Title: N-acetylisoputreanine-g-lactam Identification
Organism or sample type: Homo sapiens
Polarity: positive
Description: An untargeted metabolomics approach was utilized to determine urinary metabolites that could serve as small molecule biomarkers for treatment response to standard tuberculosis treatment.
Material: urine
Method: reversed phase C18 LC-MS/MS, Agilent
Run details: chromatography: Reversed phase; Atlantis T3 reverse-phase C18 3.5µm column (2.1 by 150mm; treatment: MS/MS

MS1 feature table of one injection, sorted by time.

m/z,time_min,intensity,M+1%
288.215,29.27,1.1e4,-
125.097,29.28,3.4e4,13
62.054,29.28,1.9e4,-
239.160,29.28,1.5e4,-
97.102,29.28,1.3e4,-
345.231,29.28,1.3e4,-
402.281,29.29,1.2e4,-
392.213,29.29,9.9e3,-
425.153,29.30,3.9e4,-
398.259,29.30,3.0e4,-
527.283,29.30,1.3e4,36
426.181,29.30,1.1e4,-
486.139,29.30,1.0e4,-
412.143,29.31,1.1e4,-
576.307,29.32,1.4e4,33
401.269,29.32,1.0e4,-
400.274,29.33,3.7e4,-
257.162,29.33,1.3e4,-
275.168,29.34,1.4e4,-
409.196,29.34,9.6e3,-
183.111,29.37,2.9e4,-
295.165,29.40,9.9e3,-
205.152,29.41,1.4e4,-
62.050,29.42,1.5e4,-
377.192,29.42,1.3e4,-
145.070,29.42,1.2e4,-
169.124,29.43,2.9e4,13
165.122,29.43,1.5e4,-
384.268,29.43,1.4e4,-
220.102,29.43,1.3e4,-
268.109,29.44,2.9e4,-
201.145,29.44,2.8e4,-
383.246,29.44,2.2e4,-
361.206,29.44,1.8e4,-
379.213,29.44,1.3e4,-
187.135,29.44,1.2e4,-
281.181,29.44,1.0e4,-
209.121,29.45,7.4e4,14
444.221,29.45,3.8e4,36
262.168,29.45,2.0e4,-
347.181,29.45,1.2e4,-
200.131,29.47,3.1e4,-
191.115,29.47,1.1e4,-
305.180,29.48,2.3e4,-
412.199,29.48,2.3e4,-
313.219,29.49,1.9e4,-
290.184,29.49,1.8e4,-
269.145,29.50,9.7e3,-
407.208,29.51,1.3e4,-
406.214,29.52,3.8e4,-
180.072,29.52,1.1e4,-
426.211,29.53,2.9e4,-
449.220,29.53,2.8e4,-
257.162,29.53,1.3e4,26
239.156,29.53,1.3e4,-
273.179,29.53,1.1e4,-
427.206,29.54,1.0e4,-
342.181,29.56,3.3e4,32
387.206,29.58,3.0e4,-
385.193,29.58,9.8e3,-
433.140,29.59,6.6e4,22
181.119,29.59,1.2e4,-
279.167,29.59,9.9e3,-
183.106,29.60,7.4e4,13
201.121,29.60,4.7e4,-
193.126,29.60,2.9e4,15
219.136,29.60,1.6e4,-
448.234,29.60,1.5e4,-
218.141,29.60,1.2e4,-
223.107,29.60,1.1e4,-
370.263,29.61,2.5e4,-
293.143,29.61,1.9e4,-
288.184,29.61,1.3e4,-
428.206,29.61,1.2e4,-
235.138,29.62,1.6e4,-
381.230,29.63,1.8e4,-
257.169,29.63,1.0e4,-
314.449,29.65,2.5e4,-
255.163,29.65,2.0e4,-
360.271,29.65,1.6e4,-
237.151,29.65,1.1e4,-
361.154,29.68,1.6e4,-
548.311,29.68,1.4e4,41
479.238,29.68,1.3e4,-
451.230,29.68,9.9e3,-
262.168,29.69,3.4e4,-
374.169,29.70,4.6e4,-
417.217,29.70,2.0e4,-
167.109,29.70,1.9e4,-
262.067,29.70,1.8e4,-
305.177,29.70,1.7e4,-
435.231,29.70,1.4e4,42
375.178,29.70,1.0e4,-
465.251,29.70,9.9e3,-
344.247,29.71,4.1e4,-
500.292,29.71,4.0e4,-
543.298,29.72,2.7e4,-
181.091,29.72,2.2e4,15
283.173,29.72,1.9e4,-
153.096,29.72,1.1e4,16
374.286,29.72,1.0e4,-
346.261,29.73,3.0e4,-
384.271,29.73,1.1e4,-
239.164,29.75,2.0e4,19
468.250,29.75,1.4e4,-
385.191,29.75,1.1e4,-
231.162,29.76,6.7e4,15
429.181,29.76,5.2e4,-
371.179,29.76,3.6e4,24
506.299,29.76,1.6e4,-
430.191,29.76,1.2e4,-
368.206,29.76,9.8e3,-
265.152,29.78,2.9e4,20
200.131,29.78,1.9e4,-
149.132,29.78,1.8e4,-
467.231,29.78,1.1e4,-
151.082,29.79,1.2e4,-
220.102,29.79,1.0e4,-
463.172,29.80,2.3e4,-
191.140,29.80,1.5e4,-
247.154,29.81,5.9e4,16
229.146,29.81,3.7e4,16
236.132,29.81,3.1e4,-
269.147,29.81,1.4e4,-
165.101,29.81,1.0e4,-
314.382,29.82,7.2e4,-
314.448,29.82,2.6e4,21
985.477,29.83,1.7e4,57
273.182,29.83,1.6e4,-
282.192,29.84,9.7e3,-
241.180,29.87,1.9e4,-
293.152,29.87,1.8e4,-
130.055,29.87,1.6e4,-
452.252,29.87,1.3e4,-
258.186,29.90,1.4e4,-
494.264,29.90,1.2e4,-
259.189,29.90,1.1e4,-
457.214,29.90,1.0e4,-
265.123,29.92,3.2e4,-
477.263,29.92,2.0e4,37
283.133,29.93,2.0e4,-
425.215,29.93,1.7e4,-
382.224,29.94,1.3e4,-
420.195,29.95,2.6e4,30
290.185,29.95,2.6e4,30
293.148,29.96,1.7e4,-
370.270,29.97,2.1e4,-
235.141,29.97,1.2e4,-
257.174,29.97,1.1e4,-
237.155,29.97,1.1e4,-
544.309,30.00,1.4e4,34
253.152,30.01,2.5e4,23
578.329,30.01,1.5e4,38
395.252,30.01,1.2e4,-
295.167,30.01,1.1e4,-
384.270,30.01,1.0e4,-
462.241,30.02,5.8e4,-
467.202,30.02,1.9e4,-
463.236,30.02,1.8e4,40
416.207,30.03,1.1e4,-
501.267,30.04,1.2e4,-
191.130,30.05,2.6e4,13
155.109,30.05,1.4e4,-
165.094,30.06,2.6e4,16
223.100,30.07,4.6e4,-
137.098,30.07,2.0e4,-
119.087,30.07,9.9e3,-
218.142,30.09,2.0e4,-
518.322,30.09,1.0e4,-
360.274,30.10,6.1e4,-
361.272,30.10,1.4e4,-
406.228,30.12,1.0e4,-
520.337,30.13,9.9e3,-
484.230,30.14,9.7e3,38
273.181,30.15,2.2e4,-
609.419,30.15,1.3e4,-
272.171,30.17,2.3e4,-
396.208,30.17,1.3e4,41
255.156,30.17,1.2e4,-
350.235,30.18,2.4e4,-
416.176,30.18,1.7e4,-
400.275,30.20,3.6e4,-
594.340,30.20,2.5e4,36
362.256,30.20,2.3e4,-
317.251,30.20,1.6e4,-
265.145,30.20,1.1e4,-
363.225,30.21,2.4e4,-
446.270,30.22,1.7e4,-
408.224,30.23,1.7e4,-
135.118,30.24,4.0e4,12
369.160,30.24,3.3e4,-
329.168,30.24,2.7e4,-
171.139,30.24,2.4e4,12
715.325,30.24,1.3e4,37
315.230,30.24,1.1e4,-
407.210,30.25,3.8e4,-
185.140,30.25,1.3e4,-
361.238,30.25,1.1e4,-
358.492,30.26,4.5e4,-
349.190,30.26,3.4e4,-
137.132,30.26,2.1e4,14
155.141,30.26,1.2e4,-
313.173,30.26,1.1e4,-
181.120,30.26,1.0e4,-
275.188,30.27,1.4e4,-
331.187,30.27,1.1e4,-
281.176,30.28,1.1e4,-
227.134,30.30,1.9e4,19
644.292,30.31,1.4e4,41
424.223,30.33,1.7e4,-
321.184,30.34,2.2e4,25
416.166,30.35,3.5e4,-
475.251,30.36,1.5e4,-
257.174,30.36,1.1e4,19
336.221,30.37,1.5e4,-
371.185,30.37,1.2e4,-
404.294,30.38,1.2e4,-
223.101,30.39,4.8e4,-
218.143,30.39,1.6e4,-
263.167,30.39,1.2e4,-
371.190,30.39,1.2e4,-
95.086,30.39,1.1e4,-
211.139,30.39,1.1e4,-
406.215,30.41,5.5e4,-
389.188,30.41,5.1e4,23
213.151,30.41,4.5e4,15
195.139,30.41,4.4e4,-
165.094,30.41,3.8e4,15
449.222,30.41,3.7e4,-
137.100,30.41,2.1e4,-
155.110,30.41,1.8e4,15
185.131,30.41,1.4e4,-
479.240,30.41,1.2e4,-
261.151,30.42,2.2e4,-
217.156,30.42,1.3e4,-
255.161,30.42,1.2e4,-
297.176,30.42,1.1e4,-
450.238,30.43,2.1e4,-
411.188,30.43,2.1e4,-
488.291,30.43,1.1e4,-
368.208,30.43,1.1e4,-
289.175,30.43,1.1e4,-
328.250,30.43,9.9e3,-
504.287,30.44,4.4e4,33
452.253,30.44,1.4e4,-
332.227,30.44,1.1e4,-
269.150,30.45,1.5e4,-
233.137,30.45,1.1e4,-
318.225,30.45,1.1e4,-
251.140,30.46,1.6e4,-
227.136,30.46,1.6e4,-
287.171,30.46,1.1e4,-
382.257,30.47,1.2e4,-
398.269,30.47,1.1e4,-
209.125,30.47,1.1e4,-
180.082,30.47,1.0e4,-
349.196,30.47,1.0e4,-
348.184,30.47,9.7e3,-
369.182,30.48,1.5e4,-
219.145,30.48,1.2e4,-
413.201,30.51,1.2e4,-
387.208,30.52,1.3e4,-
255.165,30.52,1.0e4,-
487.285,30.53,1.1e4,-
256.156,30.54,1.1e4,-
211.153,30.55,1.3e4,-
235.170,30.56,5.5e4,18
253.180,30.56,4.7e4,18
411.205,30.56,4.4e4,-
429.218,30.56,2.6e4,-
305.188,30.56,2.0e4,-
271.188,30.56,1.9e4,-
546.328,30.56,1.2e4,-
433.222,30.56,1.1e4,-
464.256,30.57,2.4e4,-
430.230,30.57,1.2e4,-
412.221,30.57,1.1e4,-
465.248,30.57,1.0e4,-
363.219,30.58,1.0e4,-
483.247,30.59,1.2e4,-
394.215,30.62,1.2e4,-
297.180,30.62,1.0e4,-
292.198,30.63,3.3e4,-
381.230,30.63,2.2e4,-
384.273,30.63,1.9e4,-
267.130,30.64,4.2e4,-
281.110,30.64,1.8e4,-
379.214,30.64,1.7e4,-
359.181,30.64,1.1e4,-
293.191,30.64,1.0e4,-
564.342,30.64,9.6e3,-
356.250,30.65,1.7e4,-
231.161,30.65,1.4e4,19
281.169,30.65,1.2e4,-
233.126,30.66,2.9e4,16
332.229,30.66,2.4e4,-
529.301,30.67,3.1e4,35
550.327,30.67,9.7e3,-
223.103,30.68,3.0e4,15
515.234,30.68,2.8e4,-
289.173,30.68,2.2e4,-
279.164,30.68,2.2e4,20
477.190,30.68,1.6e4,-
165.095,30.68,1.3e4,-
516.263,30.68,1.2e4,43
306.200,30.68,9.7e3,-
227.129,30.69,1.9e4,-
180.073,30.69,1.1e4,-
474.243,30.69,9.9e3,-
541.281,30.71,2.1e4,41
396.234,30.71,1.0e4,-
481.251,30.72,4.2e4,30
305.208,30.72,1.8e4,-
221.156,30.72,1.2e4,-
386.289,30.72,1.2e4,-
255.157,30.72,1.1e4,-
389.191,30.73,2.7e4,-
449.224,30.73,1.9e4,-
167.110,30.73,1.3e4,-
211.139,30.73,1.2e4,-
382.247,30.73,1.2e4,-
185.123,30.74,6.9e4,13
195.138,30.74,5.8e4,15
203.133,30.74,3.6e4,-
406.215,30.74,3.5e4,-
488.290,30.74,9.6e3,-
251.139,30.75,1.2e4,-
220.158,30.75,1.1e4,-
225.121,30.76,1.5e4,-
285.142,30.77,6.5e4,-
384.260,30.77,1.5e4,-
425.242,30.77,1.4e4,-
311.167,30.78,4.1e4,-
424.215,30.78,1.9e4,-
249.122,30.78,1.9e4,-
286.156,30.79,1.3e4,-
345.183,30.79,1.1e4,-
207.109,30.80,1.3e4,-
372.277,30.82,1.1e4,-
273.184,30.83,6.0e4,18
269.147,30.84,1.9e4,-
295.166,30.84,1.5e4,-
225.124,30.84,1.3e4,-
387.188,30.85,1.1e4,-
213.139,30.86,1.1e4,-
247.159,30.87,6.9e4,14
229.147,30.87,3.8e4,20
211.136,30.87,2.9e4,17
171.138,30.90,1.0e4,-
361.206,30.92,3.2e4,35
328.470,30.92,1.7e4,-
253.162,30.92,9.7e3,-
389.220,30.93,1.7e4,26
380.202,30.95,2.3e4,-
222.120,30.95,1.8e4,-
147.085,30.95,9.7e3,-
187.136,30.96,1.3e4,-
605.336,30.98,1.2e4,42
240.163,30.99,6.5e4,23
283.172,30.99,4.0e4,-
205.125,30.99,2.2e4,-
265.164,30.99,1.4e4,-
386.289,30.99,1.3e4,-
408.232,31.00,1.5e4,-
322.235,31.00,1.1e4,-
488.262,31.01,1.0e4,-
472.228,31.03,3.2e4,-
315.144,31.03,2.4e4,-
255.154,31.04,4.0e4,-
259.103,31.04,2.5e4,-
298.161,31.04,2.1e4,-
191.112,31.04,1.7e4,17
337.217,31.04,9.8e3,-
336.220,31.05,3.3e4,-
215.164,31.05,1.6e4,20
265.168,31.05,1.2e4,-
62.053,31.06,1.8e4,-
269.152,31.06,1.8e4,-
360.181,31.06,1.7e4,-
388.222,31.06,1.2e4,-
167.108,31.06,1.2e4,-
428.300,31.06,1.1e4,-
387.205,31.07,3.3e4,-
381.199,31.07,1.0e4,-
422.211,31.08,2.5e4,32
400.276,31.08,1.6e4,-
359.209,31.09,1.1e4,-
431.237,31.10,1.7e4,-
488.058,31.10,9.7e3,-
269.148,31.11,2.0e4,-
285.185,31.11,1.6e4,-
414.244,31.11,1.3e4,-
251.143,31.11,9.8e3,-
200.131,31.13,6.0e4,-
201.143,31.13,1.2e4,-
125.096,31.13,1.2e4,-
656.373,31.14,9.6e3,46
313.174,31.15,2.1e4,-
214.148,31.15,1.2e4,-
513.306,31.16,2.4e4,40
